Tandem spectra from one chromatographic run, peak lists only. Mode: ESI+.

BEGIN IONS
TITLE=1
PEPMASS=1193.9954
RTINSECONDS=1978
281.1089 6
367.1364 30
539.2014 4
1150.9617 18
1193.9907 38
1194.0129 100
END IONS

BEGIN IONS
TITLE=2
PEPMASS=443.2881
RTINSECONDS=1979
149.0234 100
398.2252 14
398.2515 9
END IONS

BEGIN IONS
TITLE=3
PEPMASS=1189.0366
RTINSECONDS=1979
69.0345 4
155.0728 22
259.1125 4
327.1525 4
431.1909 19
1189.0210 100
END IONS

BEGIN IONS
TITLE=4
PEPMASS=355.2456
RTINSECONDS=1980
73.0510 10
91.0566 5
165.0658 15
166.0848 11
168.8728 15
229.0442 13
250.9688 23
254.8650 23
267.0035 52
296.3108 10
355.2449 100
END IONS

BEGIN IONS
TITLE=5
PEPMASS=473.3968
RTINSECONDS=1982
200.1223 19
301.2715 8
319.3032 31
336.3304 100
382.3366 60
END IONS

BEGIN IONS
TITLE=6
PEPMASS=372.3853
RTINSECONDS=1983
55.0560 4
73.0493 29
74.0467 9
74.0528 4
101.0553 2
101.0616 9
102.0576 2
129.0514 6
133.0131 13
147.0633 7
149.0425 9
178.9590 10
179.9643 20
191.0001 3
205.0223 3
206.0167 5
208.0310 5
222.9372 8
223.9293 13
248.9890 8
249.9859 19
250.0011 4
250.9724 57
251.9700 60
266.0198 14
266.9943 32
267.0077 6
267.9960 100
269.0055 2
269.9844 4
282.0550 23
286.0081 2
354.3607 2
354.3871 14
355.1143 11
356.0767 49
END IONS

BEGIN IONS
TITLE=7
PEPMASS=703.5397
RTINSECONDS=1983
89.0598 25
90.0615 13
133.0825 45
134.0900 6
177.1157 23
265.1711 11
503.2944 46
503.3127 12
504.3086 100
686.5114 36
END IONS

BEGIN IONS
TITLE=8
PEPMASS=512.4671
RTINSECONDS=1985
70.0671 2
184.8902 5
228.2023 6
283.2604 10
311.3034 20
512.4608 100
END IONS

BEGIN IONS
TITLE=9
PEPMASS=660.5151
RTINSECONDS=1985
89.0630 5
177.1127 32
461.2762 73
660.5099 100
END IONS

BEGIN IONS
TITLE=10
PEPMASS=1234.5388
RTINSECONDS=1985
155.0675 6
327.1392 5
1234.5310 100
END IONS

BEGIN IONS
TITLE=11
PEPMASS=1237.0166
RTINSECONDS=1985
367.1393 7
453.1602 11
797.3251 5
1237.0350 100
END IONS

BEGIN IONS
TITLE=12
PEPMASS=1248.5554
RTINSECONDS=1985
53.9667 4
53.9776 2
1248.5693 100
END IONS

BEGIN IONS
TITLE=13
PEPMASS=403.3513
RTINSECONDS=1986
65.0404 6
69.0008 10
129.0114 14
129.0205 29
139.0024 28
157.0166 5
185.0783 100
259.1559 38
294.0390 27
295.0878 34
313.0830 28
385.0754 12
END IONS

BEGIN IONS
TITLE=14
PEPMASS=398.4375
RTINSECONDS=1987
149.0205 14
230.2454 7
240.1025 9
266.0784 4
398.4405 100
END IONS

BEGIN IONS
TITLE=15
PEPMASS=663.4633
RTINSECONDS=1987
439.1988 10
439.2151 30
495.2669 21
551.3407 100
607.3889 48
END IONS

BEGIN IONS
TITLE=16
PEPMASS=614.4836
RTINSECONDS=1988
87.0411 2
89.0594 13
133.0854 22
177.1089 23
221.1442 1
239.1446 1
265.1538 3
283.0470 5
315.2815 2
327.1908 3
357.0647 9
358.0801 2
397.2556 4
415.2242 2
415.2555 66
597.4366 5
597.4754 13
612.5416 3
614.4775 100
END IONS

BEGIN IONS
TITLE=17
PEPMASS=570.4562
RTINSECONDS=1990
89.0609 24
133.0840 26
177.1167 13
221.1386 6
283.1700 5
327.2079 14
371.2263 100
553.4084 5
553.4276 19
570.4496 68
END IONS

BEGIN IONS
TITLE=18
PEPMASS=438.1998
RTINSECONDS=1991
89.0605 21
133.0842 28
177.1099 4
195.1246 7
239.1462 100
421.3656 23
438.1986 14
END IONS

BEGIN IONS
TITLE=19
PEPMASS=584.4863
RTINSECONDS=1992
133.0815 3
199.1346 19
311.2816 23
311.3026 14
385.2071 5
584.4899 100
END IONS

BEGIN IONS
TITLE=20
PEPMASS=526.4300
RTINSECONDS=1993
89.0608 18
133.0844 29
177.1136 12
221.1463 2
239.1522 9
283.1751 6
327.2037 100
509.4084 19
526.4265 53
END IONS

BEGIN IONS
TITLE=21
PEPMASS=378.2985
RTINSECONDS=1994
129.0184 4
279.0928 6
332.2956 100
END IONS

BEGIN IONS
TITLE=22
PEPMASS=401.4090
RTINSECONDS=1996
55.0583 6
57.0750 8
81.0732 2
97.0993 5
156.1370 3
163.1497 3
293.2858 7
310.3112 100
338.3492 34
356.1154 8
END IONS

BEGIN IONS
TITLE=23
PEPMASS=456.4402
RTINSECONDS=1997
88.0762 15
93.0688 7
200.2025 42
227.1987 100
255.2296 23
256.2622 86
283.2619 70
END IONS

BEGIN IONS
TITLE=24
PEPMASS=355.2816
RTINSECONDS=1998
73.0445 6
152.0683 14
165.0643 3
182.0687 6
254.8796 22
267.0003 15
279.0848 8
355.2766 100
END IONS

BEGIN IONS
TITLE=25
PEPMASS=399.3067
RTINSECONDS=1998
55.0556 3
71.0890 2
341.0884 14
399.3037 100
END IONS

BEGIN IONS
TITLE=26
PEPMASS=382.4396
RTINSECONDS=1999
80.9496 5
214.2482 13
382.4435 100
END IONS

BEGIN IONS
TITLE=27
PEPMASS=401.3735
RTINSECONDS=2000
81.0687 3
95.0873 2
97.0985 4
107.0840 6
125.1335 5
149.1248 5
275.2641 5
275.2779 9
293.2827 12
310.3086 100
321.3139 13
338.3450 50
END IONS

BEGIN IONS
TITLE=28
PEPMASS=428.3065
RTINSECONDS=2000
102.1259 5
319.3033 18
336.3156 28
387.1651 5
428.3020 100
END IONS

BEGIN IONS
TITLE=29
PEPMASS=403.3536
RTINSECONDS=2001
111.0107 20
129.0195 54
139.0053 76
157.0133 19
157.0270 3
185.0827 100
217.0356 54
245.0722 16
259.1635 47
295.0787 40
295.0991 16
312.3314 19
367.0790 40
385.0846 98
END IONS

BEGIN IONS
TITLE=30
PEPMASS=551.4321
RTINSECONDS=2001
78.9838 9
149.0459 34
383.3054 14
401.3184 21
419.3452 100
443.1277 22
551.4240 98
END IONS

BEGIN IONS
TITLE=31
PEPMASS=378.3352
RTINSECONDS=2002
57.0728 11
153.0687 9
332.2837 100
332.3056 6
END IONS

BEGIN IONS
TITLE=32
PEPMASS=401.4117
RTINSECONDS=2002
57.0717 2
69.0725 8
83.0901 5
97.1048 3
128.1075 6
149.1377 8
160.0647 3
237.2233 6
293.2820 29
310.3072 100
321.3201 2
338.3440 90
383.2235 8
END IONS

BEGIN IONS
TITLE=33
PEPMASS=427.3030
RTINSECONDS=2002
72.0820 2
301.1545 4
367.1915 4
427.2988 100
END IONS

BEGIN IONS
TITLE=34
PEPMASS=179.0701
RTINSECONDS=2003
53.0460 5
65.0511 3
75.0216 9
77.0406 57
79.0509 6
89.0359 42
90.0456 15
91.0411 10
91.0526 14
92.0561 14
96.8932 38
103.0562 47
105.0720 7
107.9977 40
109.0097 7
121.0774 8
133.0668 100
134.0887 16
135.0185 8
135.0435 12
136.0195 8
136.0258 17
137.0744 17
137.9245 50
149.1024 13
161.0565 9
161.0618 20
164.0449 25
179.0686 88
END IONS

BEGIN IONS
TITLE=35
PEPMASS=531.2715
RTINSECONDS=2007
119.0839 100
119.0957 15
133.0604 12
531.2778 48
END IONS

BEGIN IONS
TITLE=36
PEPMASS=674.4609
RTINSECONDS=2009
80.9487 3
163.1129 24
219.1771 8
267.1143 42
267.1294 28
323.1712 59
323.1926 44
415.1442 17
415.1696 26
415.1859 6
433.1876 98
458.6786 12
471.2564 46
489.2251 19
489.2452 47
527.2865 36
527.3077 13
545.3123 100
END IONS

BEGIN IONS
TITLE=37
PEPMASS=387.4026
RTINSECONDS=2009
57.0701 3
69.0731 8
95.0843 13
339.3714 100
339.3948 25
342.0858 42
342.1052 25
355.0663 81
369.3804 56
369.3886 35
369.4089 56
END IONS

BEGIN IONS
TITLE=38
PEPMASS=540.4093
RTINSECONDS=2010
57.0718 13
80.9513 4
133.0867 22
149.0676 15
256.2716 20
283.0507 25
283.2627 7
284.0435 14
285.0434 28
301.2627 14
311.2917 66
418.0165 9
507.1131 100
540.4131 54
END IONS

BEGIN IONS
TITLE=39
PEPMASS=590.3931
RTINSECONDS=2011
89.0591 8
121.0627 3
165.0951 3
185.0870 18
203.0847 42
299.2623 42
331.1583 19
427.3018 100
441.3240 26
573.3723 19
END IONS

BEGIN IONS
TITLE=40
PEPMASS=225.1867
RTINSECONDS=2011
57.0710 6
67.0531 5
69.0373 3
75.0463 4
77.0400 6
80.0516 3
84.0468 6
91.0542 4
105.0347 8
110.0303 3
124.0867 4
125.0694 9
135.0105 8
137.9698 3
138.9672 10
139.0554 8
142.9388 3
147.0443 3
151.0345 3
152.0602 3
162.9489 6
164.9628 9
166.0704 8
166.9874 3
167.0690 7
177.9700 6
189.0962 3
190.9940 4
191.0172 5
192.9962 74
197.0950 3
197.1465 3
207.0376 5
208.0307 3
209.0312 100
225.1859 9
END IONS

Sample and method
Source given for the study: vinegar
Mass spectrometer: Agilent 5977B,  TripleTOF5600
Material: commercial vinegar
Project: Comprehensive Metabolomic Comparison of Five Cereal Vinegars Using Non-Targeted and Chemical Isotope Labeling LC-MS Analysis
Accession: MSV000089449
